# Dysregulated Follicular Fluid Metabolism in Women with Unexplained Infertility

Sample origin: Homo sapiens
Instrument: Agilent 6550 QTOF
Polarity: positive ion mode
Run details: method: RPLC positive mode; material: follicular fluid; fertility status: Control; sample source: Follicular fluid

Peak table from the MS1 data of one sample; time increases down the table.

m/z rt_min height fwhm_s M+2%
277.099 4.55 2.1e3 25 -
316.133 4.55 2.1e3 97 -
212.163 4.55 2.0e3 34 -
283.150 4.55 1.8e3 51 -
293.134 4.55 1.7e3 70 -
560.111 4.55 1.5e3 17 -
236.128 4.55 1.3e3 51 -
213.106 4.55 1.2e3 42 -
209.078 4.55 1.1e3 73 -
288.100 4.55 9.2e2 62 -
102.091 4.60 1.2e4 22 -
302.115 4.60 6.3e3 26 -
257.056 4.60 5.9e3 25 -
333.145 4.60 4.8e3 36 -
328.151 4.60 4.4e3 18 -
257.146 4.60 3.7e3 22 -
170.117 4.60 3.5e3 45 -
250.107 4.60 2.7e3 30 -
136.074 4.60 2.6e3 96 -
334.220 4.60 2.4e3 30 -
279.038 4.60 2.1e3 18 -
212.082 4.60 2.0e3 26 -
233.073 4.60 2.0e3 18 -
295.149 4.60 2.0e3 61 -
199.132 4.60 1.8e3 40 -
131.049 4.60 1.4e3 86 -
350.214 4.60 1.2e3 37 -
456.982 4.60 9.0e2 34 -
127.075 4.69 6.9e3 20 -
347.160 4.69 6.8e3 45 11
460.215 4.69 4.9e3 17 -
173.079 4.69 3.5e3 26 -
351.283 4.69 3.4e3 25 -
252.123 4.69 3.0e3 22 -
317.154 4.69 2.6e3 17 -
381.220 4.69 2.2e3 26 -
288.178 4.69 1.7e3 71 -
251.199 4.69 1.7e3 42 -
120.081 4.75 7.5e3 28 -
404.262 4.75 7.1e3 28 -
151.075 4.75 5.4e3 97 -
298.220 4.75 4.3e3 16 -
393.249 4.75 3.4e3 17 -
348.189 4.75 3.3e3 25 -
225.146 4.75 2.7e3 99 -
360.235 4.75 2.2e3 22 -
171.112 4.75 2.0e3 29 -
318.225 4.75 1.6e3 33 -
297.167 4.75 1.5e3 41 -
265.140 4.75 1.5e3 86 -
362.251 4.75 1.4e3 44 -
291.119 4.75 1.4e3 50 -
325.160 4.75 1.3e3 78 -
221.152 4.75 1.3e3 62 -
362.214 4.75 1.2e3 33 -
186.147 4.75 1.2e3 38 -
111.080 4.83 1.2e4 105 -
280.152 4.83 1.1e4 16 -
446.236 4.83 1.1e4 21 -
301.117 4.83 9.5e3 25 -
363.161 4.83 5.7e3 25 -
348.235 4.83 4.9e3 29 -
408.270 4.83 3.8e3 28 -
283.104 4.83 3.5e3 46 -
336.236 4.83 3.4e3 25 -
174.148 4.83 3.1e3 16 -
137.060 4.83 2.3e3 127 -
161.061 4.83 1.8e3 39 -
320.204 4.83 1.6e3 25 -
450.303 4.83 1.1e3 35 -
141.126 4.83 1.1e3 45 -
120.960 4.83 1.1e3 116 -
338.154 4.83 8.2e2 38 -
259.150 4.89 1.1e4 16 -
273.129 4.89 8.2e3 24 -
344.205 4.89 7.0e3 16 -
163.074 4.89 6.6e3 56 -
107.084 4.89 6.4e3 88 -
131.084 4.89 6.1e3 91 -
127.094 4.89 4.3e3 25 -
296.184 4.89 4.1e3 48 -
145.065 4.89 3.9e3 84 -
222.172 4.89 3.0e3 16 -
288.144 4.89 2.7e3 27 -
153.055 4.89 2.1e3 121 -
320.241 4.89 1.8e3 36 -
345.204 4.89 1.7e3 25 -
418.276 4.89 1.5e3 27 -
157.122 4.89 1.2e3 42 -
159.043 4.89 1.2e3 196 -
334.256 4.89 8.9e2 19 -
268.153 4.96 1.3e4 57 -
333.200 4.96 8.9e3 24 -
133.085 4.96 8.3e3 46 -
328.230 4.96 6.9e3 12 -
223.095 4.96 6.7e3 65 -
117.068 4.96 6.3e3 92 -
260.220 4.96 5.9e3 12 -
332.205 4.96 5.1e3 20 -
163.038 4.96 4.2e3 78 -
125.059 4.96 3.5e3 88 -
257.135 4.96 3.3e3 16 -
310.125 4.96 3.2e3 24 -
273.108 4.96 3.1e3 84 -
379.191 4.96 3.0e3 31 -
365.229 4.96 2.8e3 45 -
152.108 4.96 2.6e3 42 -
285.174 4.96 2.3e3 31 -
372.233 4.96 1.9e3 31 -
121.028 5.02 1.2e4 46 -
315.133 5.02 6.2e3 44 -
393.221 5.02 5.4e3 15 -
271.151 5.02 4.8e3 27 -
178.085 5.02 4.7e3 20 -
392.262 5.02 3.7e3 35 -
374.250 5.02 3.3e3 31 -
227.127 5.02 3.2e3 105 -
182.117 5.02 2.9e3 33 -
233.115 5.02 2.9e3 59 -
359.217 5.02 2.7e3 23 -
103.075 5.02 2.3e3 62 -
116.106 5.02 2.2e3 46 -
406.276 5.02 1.9e3 35 -
164.107 5.02 1.9e3 39 -
402.246 5.02 1.9e3 20 -
123.043 5.02 1.8e3 101 -
279.155 5.02 1.7e3 77 -
266.138 5.02 1.5e3 55 -
377.177 5.02 1.5e3 19 -
139.038 5.02 1.5e3 43 -
331.224 5.02 1.5e3 53 -
263.126 5.02 1.4e3 33 -
301.158 5.02 1.3e3 33 -
214.179 5.02 1.2e3 20 -
355.202 5.02 1.2e3 16 -
156.137 5.02 1.1e3 16 -
272.151 5.02 1.0e3 53 -
350.251 5.02 1.0e3 33 -
351.173 5.02 9.6e2 27 -
231.100 5.09 1.3e4 39 -
151.147 5.09 6.3e3 23 -
128.106 5.09 5.7e3 19 -
293.168 5.09 5.0e3 105 -
361.197 5.09 4.7e3 19 -
179.068 5.09 4.4e3 82 -
133.100 5.09 4.3e3 112 -
446.217 5.09 4.0e3 16 -
167.142 5.09 3.9e3 31 -
390.246 5.09 3.3e3 35 -
219.136 5.09 3.2e3 54 -
141.068 5.09 1.8e3 71 -
168.106 5.09 1.6e3 39 -
163.147 5.09 1.6e3 65 -
288.214 5.09 1.2e3 28 -
217.157 5.09 1.1e3 27 -
220.136 5.09 1.1e3 23 -
273.166 5.15 1.3e4 19 -
141.138 5.15 1.2e4 16 -
109.101 5.15 1.2e4 71 -
277.140 5.15 7.5e3 19 -
251.184 5.15 6.0e3 15 -
139.074 5.15 5.9e3 50 -
137.096 5.15 5.5e3 112 -
287.144 5.15 5.1e3 19 -
311.184 5.15 4.4e3 20 -
330.189 5.15 3.5e3 20 -
207.136 5.15 2.8e3 75 -
161.095 5.15 2.8e3 99 -
244.189 5.15 2.7e3 26 -
251.162 5.15 2.2e3 23 -
233.152 5.15 1.8e3 49 -
219.101 5.15 1.8e3 50 -
265.178 5.15 1.7e3 31 -
325.197 5.15 1.5e3 23 -
287.198 5.15 1.2e3 35 -
187.146 5.15 1.2e3 54 -
228.103 5.15 1.0e3 52 -
136.039 5.21 1.1e4 18 -
123.116 5.21 9.0e3 88 -
107.073 5.21 8.9e3 15 -
226.179 5.21 7.6e3 27 -
166.085 5.21 7.2e3 15 -
124.076 5.21 6.5e3 15 -
258.169 5.21 5.9e3 23 -
108.044 5.21 5.9e3 15 -
182.026 5.21 5.9e3 12 -
317.119 5.21 4.7e3 16 -
191.106 5.21 4.2e3 66 -
407.187 5.21 4.1e3 15 -
154.049 5.21 4.0e3 18 -
314.217 5.21 3.8e3 26 -
145.100 5.21 3.8e3 69 -
173.094 5.21 3.7e3 47 -
312.160 5.21 3.4e3 18 -
342.246 5.21 3.0e3 15 -
358.221 5.21 2.5e3 23 -
363.177 5.21 2.4e3 15 -
290.267 5.21 2.2e3 23 -
226.143 5.21 2.1e3 15 -
154.124 5.21 1.5e3 34 -
